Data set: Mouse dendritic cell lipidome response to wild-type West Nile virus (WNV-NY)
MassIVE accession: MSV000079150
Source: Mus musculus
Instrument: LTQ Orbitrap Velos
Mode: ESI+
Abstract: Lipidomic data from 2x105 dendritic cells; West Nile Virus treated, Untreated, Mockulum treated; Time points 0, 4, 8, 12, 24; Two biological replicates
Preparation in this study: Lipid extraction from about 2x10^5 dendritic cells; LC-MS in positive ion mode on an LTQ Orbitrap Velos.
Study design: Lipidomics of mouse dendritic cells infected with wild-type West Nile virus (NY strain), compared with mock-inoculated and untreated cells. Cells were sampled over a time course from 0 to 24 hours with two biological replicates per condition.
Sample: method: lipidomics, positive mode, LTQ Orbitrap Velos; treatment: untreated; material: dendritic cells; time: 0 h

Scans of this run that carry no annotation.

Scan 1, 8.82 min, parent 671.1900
Peak m/z;Rel. Int.
611.1636;999
555.1008;549
423.0048;114
612.1710;42

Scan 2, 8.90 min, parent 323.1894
Peak m/z;Rel. Int.
323.1881;999
291.1621;219
305.1779;149
239.1302;40
207.1036;22
267.1259;19
235.0991;15
249.1149;15

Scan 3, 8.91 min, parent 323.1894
Peak m/z;Rel. Int.
305.1648;999
291.1396;921
267.0968;598
278.2276;421
239.1080;382
306.2485;366
263.2126;132
249.1871;85
235.2715;53
194.0460;53
287.2914;49
290.2903;47
259.2672;43
207.0422;41

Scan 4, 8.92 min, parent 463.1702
Peak m/z;Rel. Int.
407.1067;999
463.1696;369
275.0111;320
351.0432;271

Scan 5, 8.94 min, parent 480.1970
Peak m/z;Rel. Int.
451.1690;999
395.1055;558
433.1585;256
387.1982;245
480.1964;232
377.0962;155
407.1065;128
331.1328;100
434.1630;59
332.1357;40

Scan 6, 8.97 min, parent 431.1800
Peak m/z;Rel. Int.
375.1103;999
413.2035;396
318.9872;241
320.9362;215
229.0691;152
414.4006;94
239.1031;85
385.3046;81
343.1549;78
172.9879;66
146.9463;56
371.2577;48
386.3526;46

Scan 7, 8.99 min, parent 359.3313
Peak m/z;Rel. Int.
116.0541;999
229.9753;237
313.2192;162
342.2472;144
291.0814;127
341.2135;116
192.1122;84
191.1088;82
205.1235;72
159.1179;54
318.9388;52
322.0399;51
330.3207;51
149.0527;49

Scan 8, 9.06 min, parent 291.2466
Peak m/z;Rel. Int.
273.1924;999
274.1936;655
259.2352;396
263.2340;265
235.1479;260
231.1427;154
255.1520;112
203.1424;104
249.1584;99
221.2317;84
199.2416;70
232.2681;64
261.2093;61
208.2346;59

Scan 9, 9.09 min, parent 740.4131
Peak m/z;Rel. Int.
278.1848;999
463.1211;440
261.2611;279
243.1752;98
722.7367;82
407.2139;80
723.6716;54

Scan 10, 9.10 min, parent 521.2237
Peak m/z;Rel. Int.
369.1870;999
181.0278;939
411.1005;773
503.4287;484
313.1237;364
465.1546;328
95.0868;303
521.2204;225
253.1985;210
109.1024;203
211.1512;196
185.1346;168
467.1632;166
147.1186;157

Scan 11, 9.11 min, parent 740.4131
Peak m/z;Rel. Int.
278.1474;999
463.1381;405
261.1693;267
407.1003;87
243.1023;67
722.5161;56
723.6041;52

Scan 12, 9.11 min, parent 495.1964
Peak m/z;Rel. Int.
195.0437;999
439.1330;589
495.1957;273
165.0330;118
245.0963;101
383.0697;41

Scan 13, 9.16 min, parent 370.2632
Peak m/z;Rel. Int.
237.1145;999
353.1126;535
293.1779;503
269.1407;403
325.2049;203
209.1188;69
328.0859;69
317.2507;49

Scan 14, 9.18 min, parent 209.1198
Peak m/z;Rel. Int.
153.0419;999
191.1151;650
181.1481;493
111.0188;148
193.0590;119
149.1740;92
192.1374;82
163.0933;70
151.1340;52

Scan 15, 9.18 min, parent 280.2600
Peak m/z;Rel. Int.
280.2569;999
263.2307;278
245.2196;86
243.2037;56
137.1341;41
273.7473;37
265.9991;35
120.9257;33
219.2347;33
222.0839;32
208.8018;32

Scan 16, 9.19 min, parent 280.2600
Peak m/z;Rel. Int.
263.2510;999
245.2143;403
262.2524;137
244.2742;79

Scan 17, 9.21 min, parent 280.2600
Peak m/z;Rel. Int.
263.2016;999
245.2125;313
262.2238;175

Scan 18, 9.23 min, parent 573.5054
Peak m/z;Rel. Int.
555.4966;999
459.4108;577
538.4584;400
556.5018;316
442.3350;168
388.3597;150
475.4273;120
521.5088;69
473.4479;55
294.2785;48
520.4833;41

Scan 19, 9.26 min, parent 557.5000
Peak m/z;Rel. Int.
557.5009;999
540.4742;181
523.4467;117
522.4639;27
505.4365;22
539.4673;8

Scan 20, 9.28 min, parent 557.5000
Peak m/z;Rel. Int.
540.4492;999
523.5208;280
522.4628;195
505.4620;53

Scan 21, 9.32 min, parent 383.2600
Peak m/z;Rel. Int.
278.2353;999
365.2850;527
351.2990;115
293.2180;113
366.3739;92
327.1207;63
237.2077;62
309.2141;55
325.3563;53
311.3099;43
337.2925;43

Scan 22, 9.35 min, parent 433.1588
Peak m/z;Rel. Int.
433.1587;999
245.0001;181
377.0956;115
147.1185;97
321.0320;74
223.0544;32
279.1175;29
215.1454;22
189.1657;15
163.0171;12
161.1342;11
98.9854;10
226.9892;10
151.0169;8

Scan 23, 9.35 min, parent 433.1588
Peak m/z;Rel. Int.
377.1024;999
321.0372;369
279.1048;316
244.9802;161
215.1047;129
222.9970;110
335.1983;84

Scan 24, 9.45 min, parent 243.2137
Peak m/z;Rel. Int.
173.1091;999
187.1138;801
159.0762;610
161.0690;512
215.1019;486
201.1238;405
145.0307;334
131.0441;321
147.0364;315
175.1197;191
121.1135;167
133.0254;131
149.1241;116
135.0862;115

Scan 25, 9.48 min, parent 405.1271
Peak m/z;Rel. Int.
349.0236;999
387.2702;178

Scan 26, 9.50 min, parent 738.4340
Peak m/z;Rel. Int.
461.1406;999
278.1914;828
261.2092;224
243.1704;91

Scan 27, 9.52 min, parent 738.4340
Peak m/z;Rel. Int.
461.2157;999
278.2471;663
261.1763;198
243.2831;100
738.4340;56
720.2504;49

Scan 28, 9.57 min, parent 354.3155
Peak m/z;Rel. Int.
103.1248;999
337.1927;937
336.1412;579
267.0086;483
175.1496;480
309.2312;438
322.2091;327
316.2688;269
281.0625;146
266.1903;144
319.1126;136
326.2768;128
312.2775;120
324.8481;114

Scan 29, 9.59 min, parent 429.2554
Peak m/z;Rel. Int.
219.1404;999
359.0323;170
98.9853;160
341.0221;50
208.9556;50

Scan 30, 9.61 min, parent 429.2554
Peak m/z;Rel. Int.
219.0947;999
341.0877;219
411.2435;193
318.9865;161
383.3417;45
429.2506;44
412.2902;44

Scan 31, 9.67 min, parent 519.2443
Peak m/z;Rel. Int.
449.1764;999
501.2126;966
502.2626;592
393.0935;307
463.1516;249
484.3728;125
301.2675;123
487.3755;118
503.0141;108
461.3308;105
474.2635;98
491.7111;96
477.1952;91
300.2509;86

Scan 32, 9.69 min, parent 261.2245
Peak m/z;Rel. Int.
243.1783;999
163.1011;153
149.0752;124
177.1005;82
135.0653;75
173.0863;73
233.1848;61
161.0751;59
187.0819;55
121.0640;55
147.0422;50
159.1696;45

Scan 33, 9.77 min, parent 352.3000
Peak m/z;Rel. Int.
352.2996;999
169.1354;187
223.1463;119
316.2291;24
184.1709;21
296.1168;10
236.1275;9
172.0287;9
334.2136;9

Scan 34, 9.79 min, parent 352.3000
Peak m/z;Rel. Int.
334.2010;999
223.0852;698
335.0832;667
296.2107;397
169.1522;357
316.2831;253
307.2602;232
317.2307;222
308.1891;185
279.3360;184
324.2362;159
264.1510;130
294.1371;109
323.1999;102

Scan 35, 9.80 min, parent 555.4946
Peak m/z;Rel. Int.
555.4952;999
538.4681;266
521.4410;231
520.4578;49
503.4314;46
423.3665;14
409.3516;13
395.3344;11
426.3771;11

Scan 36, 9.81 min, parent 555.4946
Peak m/z;Rel. Int.
538.5183;999
521.4908;289
520.5205;180
503.4380;61
278.2179;41

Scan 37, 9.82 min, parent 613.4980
Peak m/z;Rel. Int.
318.2509;999
557.2957;139
595.7930;122
483.0700;85
577.5706;66
358.1392;54
356.1664;41

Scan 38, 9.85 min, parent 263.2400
Peak m/z;Rel. Int.
263.2420;999
221.1197;297
248.1430;127
208.1114;115
109.1024;107
206.0958;93
95.0865;87
123.1182;62
244.2161;43
135.1184;36
122.1060;35
121.1022;31
137.1333;31
136.1217;27

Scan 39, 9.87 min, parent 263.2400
Peak m/z;Rel. Int.
245.2336;999
244.1702;288
149.1207;149
163.1281;137
109.1020;106
123.0743;101
135.1048;91
137.1100;87
165.1371;82
121.1018;76
151.0917;75
175.1559;74
164.1164;66
150.1111;65

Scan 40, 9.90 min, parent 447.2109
Peak m/z;Rel. Int.
447.2111;999
353.1916;398
391.1477;211
165.0331;72
297.1286;52
241.0651;31

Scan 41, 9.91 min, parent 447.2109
Peak m/z;Rel. Int.
391.1662;999
353.2001;640
297.1455;40

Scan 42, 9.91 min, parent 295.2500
Peak m/z;Rel. Int.
295.2493;999
278.2222;245
260.2121;166
99.0815;111
180.1484;70
277.2382;69
232.2188;67
197.1742;59
100.0847;59
242.2000;46
161.1333;44
179.1448;43
146.1048;43
162.1374;39

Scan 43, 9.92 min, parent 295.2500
Peak m/z;Rel. Int.
277.1745;999
278.1656;663
260.1690;628
259.1911;231
276.2080;216
242.1475;125
197.1225;115
196.1455;85
241.1557;70
176.1253;49
161.1672;44
232.2484;43

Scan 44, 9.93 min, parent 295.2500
Peak m/z;Rel. Int.
277.2167;999
278.1811;636
260.1730;571
276.2149;229
259.2629;227
242.1850;150
197.1498;108
196.1451;90
241.2449;69
162.1382;42

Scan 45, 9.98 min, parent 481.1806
Peak m/z;Rel. Int.
395.1063;999
425.1172;601
451.1697;569
481.1804;549
331.1344;351
387.1977;314
195.0439;286
433.1591;232
377.0959;211
369.1870;175
165.0331;150
339.0432;84
313.1234;64
245.0002;63

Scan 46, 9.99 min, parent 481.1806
Peak m/z;Rel. Int.
451.1372;999
425.0842;645
395.1047;235

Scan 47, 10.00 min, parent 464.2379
Peak m/z;Rel. Int.
435.1956;999
447.3217;466
446.3573;290
408.2316;209
257.9896;165
229.0900;112
409.1241;99
433.2685;94
407.3179;81
455.4481;80
429.3986;74
194.1173;66
195.0490;57
432.1779;53

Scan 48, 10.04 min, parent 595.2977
Peak m/z;Rel. Int.
481.1798;999
451.1699;186
316.2277;111
425.1208;86
502.1107;81
108.0451;72
395.1058;70
311.3192;57
356.8922;42
447.2118;42

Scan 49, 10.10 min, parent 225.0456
Peak m/z;Rel. Int.
209.0311;999
105.0346;702
211.0102;672
197.0980;560
207.1116;244
109.1024;195
165.0573;177
208.1180;176
207.1753;119
95.0867;117
147.0443;107
179.1787;106
97.1017;104
148.9145;101

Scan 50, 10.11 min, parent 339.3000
Peak m/z;Rel. Int.
249.1878;999
157.1353;292
267.1990;191
275.0702;165
285.2102;99
321.2802;93
321.2477;89
140.1084;84
221.1912;81
95.0871;80
321.0318;79
307.1593;65
243.1989;65
283.1562;64

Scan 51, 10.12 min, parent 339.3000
Peak m/z;Rel. Int.
294.2003;999
321.1978;774
267.1171;357
322.3066;254
249.1527;158
307.1689;148
309.2892;78
275.2025;75
279.2303;75
255.1956;72
293.2113;71
283.1296;71
276.2144;69
157.1291;68

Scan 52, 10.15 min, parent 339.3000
Peak m/z;Rel. Int.
294.2362;999
321.2032;640
267.1985;399
307.2631;228
322.2259;210
249.1790;109
283.2198;104
276.2374;87
293.3141;86
255.0556;69
303.3414;69
275.2098;66
157.0790;65
285.3363;64

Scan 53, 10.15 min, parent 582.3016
Peak m/z;Rel. Int.
481.1799;999
451.1695;310
425.1166;216
395.1060;200
526.1905;45

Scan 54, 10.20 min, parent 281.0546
Peak m/z;Rel. Int.
263.2187;999
264.1913;910
246.1949;394
245.2327;363
262.2845;51
179.1971;47
165.1588;45
170.1939;42

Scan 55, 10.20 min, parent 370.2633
Peak m/z;Rel. Int.
293.1777;999
237.1146;947
314.1266;293
313.1230;67
328.0847;63
209.1199;47

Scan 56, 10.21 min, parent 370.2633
Peak m/z;Rel. Int.
293.1336;999
314.0926;240
325.1626;154
313.0522;64

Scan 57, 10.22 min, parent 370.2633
Peak m/z;Rel. Int.
293.1675;999
314.1322;325
325.1929;138
313.1296;76

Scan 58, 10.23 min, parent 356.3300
Peak m/z;Rel. Int.
286.0127;999
270.1359;431
285.0138;420
287.0110;274
170.1562;165
175.0880;127
108.0449;114
148.9352;112
266.1868;110
200.8637;104
269.1317;103
95.1090;101
132.9107;86

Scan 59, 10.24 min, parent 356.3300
Peak m/z;Rel. Int.
339.2649;999
338.1899;713
270.1606;319
311.2385;267
266.2387;225
324.2014;187
325.2189;182
267.0005;145
293.3326;144
269.1060;134
284.2242;127
265.1353;113
321.2878;110
320.2431;97

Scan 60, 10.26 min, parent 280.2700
Peak m/z;Rel. Int.
280.2667;999
263.2399;805
245.2292;519
109.1024;143
95.0866;134
123.1182;94
135.1183;89
149.1341;87
165.1657;82
179.1814;76
128.1084;76
97.1023;74
114.0927;73
121.1025;72

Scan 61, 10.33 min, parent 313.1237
Peak m/z;Rel. Int.
313.1230;999
257.0601;356
175.0172;310
227.0492;209
283.1123;35
231.0804;20
129.0710;19

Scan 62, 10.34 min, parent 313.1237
Peak m/z;Rel. Int.
257.0534;999
83.0512;505
174.9809;219
227.0490;87
296.2500;78
295.2906;60

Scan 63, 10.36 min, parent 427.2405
Peak m/z;Rel. Int.
409.3563;999
355.3244;890
337.2668;289
408.6629;273
381.2316;236
395.1897;195
382.2372;100
265.1716;99
283.2027;99
410.3118;88
340.1881;86
367.3045;68
383.2231;68
399.4255;67

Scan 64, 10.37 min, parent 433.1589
Peak m/z;Rel. Int.
433.1586;999
245.0000;172
377.0956;112
147.1184;92
321.0320;66
223.0544;29
98.9853;28
279.1171;27
215.1454;20
189.1658;17
163.0173;11
151.0169;11
226.9895;10
161.1343;10

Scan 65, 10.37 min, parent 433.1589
Peak m/z;Rel. Int.
377.0517;999
320.9973;419
279.0471;338
223.0106;121
244.9612;120
215.0806;119
335.1519;102
159.0163;41

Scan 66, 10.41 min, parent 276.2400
Peak m/z;Rel. Int.
259.2082;999
241.1975;406
161.1341;354
175.1499;321
149.1339;243
147.1184;218
135.1182;216
217.1972;209
231.2129;135
121.1026;129
163.1495;112
133.1025;109
119.0868;92
159.1183;80

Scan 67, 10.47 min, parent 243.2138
Peak m/z;Rel. Int.
187.1131;999
173.1443;931
159.1507;622
145.1625;515
225.1605;476
201.1515;460
161.1947;395
131.0869;367
211.1236;299
147.1235;297
215.2333;236
175.1600;193
121.1088;188
133.0865;141

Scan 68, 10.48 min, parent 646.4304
Peak m/z;Rel. Int.
313.1233;999
369.1866;197
133.0876;108
261.2263;71
145.0874;55

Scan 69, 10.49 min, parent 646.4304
Peak m/z;Rel. Int.
369.1544;999
278.1551;554
313.1194;247
629.4039;167
628.4907;99
503.2939;91
261.2121;82
243.2049;57
441.2640;49

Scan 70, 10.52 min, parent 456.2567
Peak m/z;Rel. Int.
410.2813;999
392.2709;138
325.2550;124
313.1246;96
412.2980;94
161.8262;83
142.9580;63
90.0532;59
193.2199;58

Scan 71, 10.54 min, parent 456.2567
Peak m/z;Rel. Int.
410.2732;999
439.2375;677
438.2828;473
393.2564;305
411.4363;200
421.3490;120
412.3036;105
447.9290;98
428.3246;95
325.3072;79
396.3448;76
424.1917;64
372.9002;51
420.4188;47

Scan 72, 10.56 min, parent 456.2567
Peak m/z;Rel. Int.
410.3169;999
439.3078;651
438.3322;353
411.3080;318
412.2951;248
325.3290;141
424.2237;103
393.4628;89
409.2714;85
447.4236;72
421.5027;70
392.1154;65
358.3906;60
394.2471;58

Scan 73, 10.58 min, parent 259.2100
Peak m/z;Rel. Int.
241.1514;999
175.1060;340
231.2113;216
161.0911;101
189.1026;96
159.0853;62
171.0744;54

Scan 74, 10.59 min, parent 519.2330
Peak m/z;Rel. Int.
519.2325;999
463.1694;480
233.0962;399
369.1866;124
313.1229;33
387.1974;33
203.0851;30
331.1341;26

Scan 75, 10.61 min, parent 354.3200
Peak m/z;Rel. Int.
103.0765;999
163.1340;66
318.2438;64
119.0717;57
285.0142;48
336.2572;40

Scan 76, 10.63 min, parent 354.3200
Peak m/z;Rel. Int.
103.0988;999
336.2373;791
175.0264;789
337.1826;630
266.9162;260
318.2460;215
309.2442;197
282.2424;195
322.2191;145
319.1483;143
294.0687;143
295.1707;135
298.1443;123
308.2544;108

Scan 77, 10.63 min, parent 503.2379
Peak m/z;Rel. Int.
503.2372;999
353.1911;861
315.1390;328
371.2020;211
165.0329;172
447.1740;136
133.0427;81
297.1282;61
241.0649;41
151.0534;36

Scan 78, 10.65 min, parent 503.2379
Peak m/z;Rel. Int.
371.1866;999
353.2028;980
315.1424;537
447.2039;350
458.3077;79
486.3959;78
485.4243;70

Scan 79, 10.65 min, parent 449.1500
Peak m/z;Rel. Int.
449.1529;999
393.0908;558
354.1946;470
431.3386;243
392.1508;229
414.3121;200
260.9951;151
432.3452;116
355.1958;107
99.0273;94
337.0292;78
353.1907;74
393.1541;70
417.1458;66

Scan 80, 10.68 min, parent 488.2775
Peak m/z;Rel. Int.
195.0381;999
116.9691;544
246.1489;225
247.1537;94
316.2258;59
204.1382;54
150.0910;52
375.2648;43

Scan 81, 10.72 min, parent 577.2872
Peak m/z;Rel. Int.
519.2494;999
545.2214;277
521.0718;180
559.3677;58
569.0477;56

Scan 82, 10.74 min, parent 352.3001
Peak m/z;Rel. Int.
334.2960;999
296.3126;867
335.3960;660
294.3286;583
280.2493;301
320.1838;241
278.1547;237
307.2167;204
306.2986;170
317.2708;154
279.2969;153
193.2164;131
136.8708;91
308.2034;90

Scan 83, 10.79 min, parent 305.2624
Peak m/z;Rel. Int.
249.0158;999
287.2185;325
151.0585;143
288.2472;128
273.1578;128
277.1481;80
231.1503;44

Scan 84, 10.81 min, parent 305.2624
Peak m/z;Rel. Int.
249.0740;999
287.2056;245
151.0577;127
288.2577;83
273.1128;71
259.2310;69
179.0813;54

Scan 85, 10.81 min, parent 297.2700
Peak m/z;Rel. Int.
280.2382;999
221.0981;651
252.1173;449
262.2270;343
279.2547;285
244.2151;159
95.0862;116
122.1049;114
96.0906;110
136.1223;95
162.1372;80
135.1188;78
273.2419;74
180.0404;70

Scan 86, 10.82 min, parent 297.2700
Peak m/z;Rel. Int.
280.2394;999
279.2601;354
262.2213;110
261.2140;42

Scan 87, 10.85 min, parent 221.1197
Peak m/z;Rel. Int.
165.0627;999
203.1602;974
193.1302;597
179.1732;347
175.1869;268
137.0968;173
153.0383;172
161.0043;144
135.1231;120
163.1635;120
159.1146;115
157.1327;91
97.1091;81
135.9306;70

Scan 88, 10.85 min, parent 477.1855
Peak m/z;Rel. Int.
393.0909;999
337.0274;317
421.1225;215
477.1852;169
449.1537;127
260.9953;118
289.0270;50

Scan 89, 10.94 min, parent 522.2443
Peak m/z;Rel. Int.
477.1847;999
393.0905;955
421.1218;696
449.1542;163
337.0279;92
451.1693;56

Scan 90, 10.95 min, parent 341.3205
Peak m/z;Rel. Int.
223.1718;999
187.1502;606
205.1609;407
95.0867;392
121.1026;292
109.1024;196
251.1668;165
114.0927;164
277.2194;157
215.1460;127
341.3182;120
107.0869;111
137.0972;107
123.0816;103

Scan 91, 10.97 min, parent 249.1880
Peak m/z;Rel. Int.
231.1886;999
232.2755;348
217.1828;271
189.2067;115
193.2109;94
151.1168;82
221.2759;81
175.1446;75
149.1655;65
161.1327;52
165.1981;48
191.2437;42
